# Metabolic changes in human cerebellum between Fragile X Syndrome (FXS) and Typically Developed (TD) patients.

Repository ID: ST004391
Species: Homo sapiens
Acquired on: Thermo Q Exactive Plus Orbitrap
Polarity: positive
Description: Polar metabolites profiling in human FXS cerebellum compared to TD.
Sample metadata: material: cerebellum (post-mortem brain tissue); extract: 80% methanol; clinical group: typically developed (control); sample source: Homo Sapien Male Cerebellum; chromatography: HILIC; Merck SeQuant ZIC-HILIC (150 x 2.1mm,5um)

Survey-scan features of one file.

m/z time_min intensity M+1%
282.142 4.39 3.9e5 15
134.027 4.42 4.8e6 5
88.022 4.42 1.5e6 4
247.111 4.42 8.6e5 -
74.097 4.47 5.9e6 -
136.062 4.49 6.1e6 6
144.982 4.49 6.6e5 -
271.092 4.49 3.7e5 13
220.118 4.52 1.1e7 10
215.139 4.52 2.6e6 11
310.176 4.52 4.2e5 16
92.037 4.54 4.8e5 10
114.066 4.56 7.3e7 -
171.149 4.56 3.1e6 -
115.063 4.64 2.3e6 -
114.063 4.64 1.3e6 -
120.081 4.64 5.1e5 -
74.097 4.66 6.3e6 5
130.159 4.66 1.1e6 -
114.066 4.68 2.2e8 5
227.125 4.68 1.8e7 9
136.048 4.68 8.7e5 -
228.122 4.68 4.6e5 -
218.139 4.73 1.1e6 13
121.084 4.76 1.1e6 -
114.063 4.76 1.0e6 -
86.060 4.76 4.8e5 -
114.053 4.76 3.7e5 -
325.154 4.78 8.0e5 16
72.081 4.78 7.0e5 -
103.055 4.80 1.9e6 12
118.065 4.80 7.5e5 -
111.092 4.80 5.0e5 -
298.115 4.83 4.1e5 -
166.086 4.85 9.1e7 10
120.081 4.85 4.0e7 8
149.060 4.85 7.2e5 10
131.049 4.85 6.4e5 10
141.066 4.85 5.6e5 -
107.049 4.85 4.3e5 -
144.081 4.85 4.3e5 -
103.055 4.88 2.6e6 9
234.077 4.88 2.0e6 7
250.051 4.88 1.7e6 9
118.065 4.88 9.0e5 11
86.061 4.88 6.2e5 -
241.155 4.88 5.4e5 13
167.083 4.88 4.1e5 -
190.086 4.88 3.7e5 -
304.059 4.88 3.6e5 16
175.108 4.90 5.7e6 7
171.113 4.90 1.8e6 -
333.169 4.90 4.2e5 -
255.145 4.93 2.6e6 11
229.155 4.93 1.7e6 12
115.123 4.93 8.6e5 -
138.043 4.95 3.8e5 -
302.125 4.97 6.5e5 15
311.146 4.97 3.7e5 -
88.076 5.00 4.4e6 6
141.066 5.00 1.2e6 9
95.061 5.02 5.3e5 -
83.061 5.02 3.7e5 -
113.108 5.05 3.7e6 -
138.043 5.05 2.9e6 -
137.040 5.07 1.8e6 -
137.038 5.07 6.1e5 -
137.055 5.07 4.6e5 -
137.041 5.09 1.6e6 -
182.104 5.12 1.4e7 8
74.097 5.12 7.1e6 -
273.084 5.12 1.0e6 11
111.092 5.12 5.5e5 -
178.072 5.12 4.5e5 -
110.035 5.12 4.0e5 -
137.046 5.14 2.4e8 6
159.028 5.14 8.3e6 -
88.076 5.14 5.0e6 -
113.108 5.14 3.9e6 -
138.043 5.14 3.4e6 7
72.081 5.14 7.5e5 -
90.092 5.14 5.5e5 -
169.097 5.14 4.2e5 -
295.066 5.17 3.5e6 10
86.097 5.17 1.4e6 -
175.002 5.21 5.4e6 6
160.031 5.21 4.8e5 -
130.159 5.24 1.1e6 -
87.100 5.24 4.7e5 -
132.102 5.29 7.3e7 7
268.140 5.29 3.1e6 12
138.049 5.29 2.0e6 -
86.097 5.31 1.8e7 0
144.102 5.31 6.8e5 -
270.075 5.33 7.0e5 10
132.098 5.33 5.6e5 -
319.116 5.33 4.7e5 13
173.128 5.33 4.3e5 -
86.097 5.36 2.2e7 0
133.105 5.36 5.8e6 3
246.145 5.36 4.2e6 11
205.118 5.36 2.0e6 10
262.165 5.36 1.7e6 15
87.100 5.36 1.4e6 3
132.097 5.36 6.5e5 -
268.127 5.36 6.5e5 12
132.106 5.36 5.0e5 -
134.106 5.36 3.9e5 -
284.101 5.36 3.7e5 15
133.105 5.38 5.5e6 3
113.108 5.38 3.5e6 -
132.107 5.38 5.6e5 -
144.102 5.40 8.2e5 8
333.169 5.40 7.0e5 11
144.982 5.40 5.1e5 -
76.076 5.40 4.7e5 -
122.081 5.43 7.4e6 -
246.108 5.43 6.1e5 14
171.149 5.45 3.0e6 -
239.102 5.45 1.2e6 -
113.108 5.48 3.8e6 7
118.086 5.48 1.1e6 -
76.076 5.50 9.2e5 -
162.076 5.50 3.6e5 -
186.113 5.53 1.2e6 11
204.123 5.57 2.8e7 10
227.114 5.57 6.8e5 -
264.155 5.57 4.9e5 13
219.097 5.60 5.7e6 10
302.219 5.60 8.7e5 15
130.050 5.60 7.8e5 -
72.081 5.60 6.6e5 -
198.087 5.60 4.4e5 -
88.076 5.62 4.7e6 -
269.088 5.62 4.6e6 11
390.162 5.62 6.5e5 19
241.079 5.62 6.4e5 10
314.146 5.62 5.3e5 17
132.102 5.65 4.5e7 -
86.097 5.65 1.8e7 6
291.070 5.65 2.4e6 13
115.123 5.65 7.3e5 -
559.151 5.65 5.1e5 25
307.044 5.67 3.1e6 13
104.053 5.69 1.3e6 -
118.090 5.69 5.0e5 17
118.081 5.69 4.8e5 -
175.071 5.72 4.2e6 6
130.159 5.72 1.4e6 -
141.066 5.72 8.8e5 5
118.086 5.74 8.8e7 0
74.097 5.74 7.1e6 -
119.090 5.74 5.1e6 2
247.092 5.77 4.0e6 13
150.058 5.79 4.5e7 0
133.032 5.79 1.3e7 5
104.053 5.79 3.0e6 6
151.062 5.79 2.4e6 2
232.129 5.79 1.1e6 11
102.055 5.79 6.2e5 -
118.083 5.79 5.2e5 -
123.085 5.79 3.8e5 14
205.097 5.82 1.3e7 13
188.071 5.82 9.8e6 14
146.060 5.82 3.6e5 -
100.112 5.84 6.1e5 -
146.980 5.84 4.9e5 -
248.149 5.86 1.2e6 13
130.159 5.89 1.7e6 -
251.070 5.89 4.1e5 11
88.076 5.91 4.3e6 -
189.087 5.91 1.0e6 8
194.048 5.94 1.1e6 7
176.038 5.96 4.8e5 -
161.092 5.98 2.5e6 7
171.113 5.98 1.4e6 -
115.123 5.98 7.5e5 -
201.087 5.98 3.6e5 -
74.097 6.01 7.3e6 -
111.092 6.01 4.2e5 -
113.108 6.03 3.5e6 -
246.109 6.03 5.6e5 12
74.097 6.08 7.5e6 5
138.055 6.08 4.9e5 7
112.051 6.08 4.6e5 -
267.155 6.08 4.3e5 12
74.097 6.11 7.4e6 5
204.087 6.11 1.3e6 8
222.097 6.11 7.0e5 10
186.076 6.11 4.4e5 10
282.120 6.13 1.6e6 13
156.991 6.13 1.1e6 -
137.046 6.16 1.2e6 -
111.092 6.18 4.1e5 -
152.057 6.25 2.3e6 5
129.102 6.25 4.9e5 9
156.991 6.28 1.2e6 -
115.123 6.28 6.3e5 -
113.108 6.30 3.6e6 -
191.103 6.30 1.4e6 -
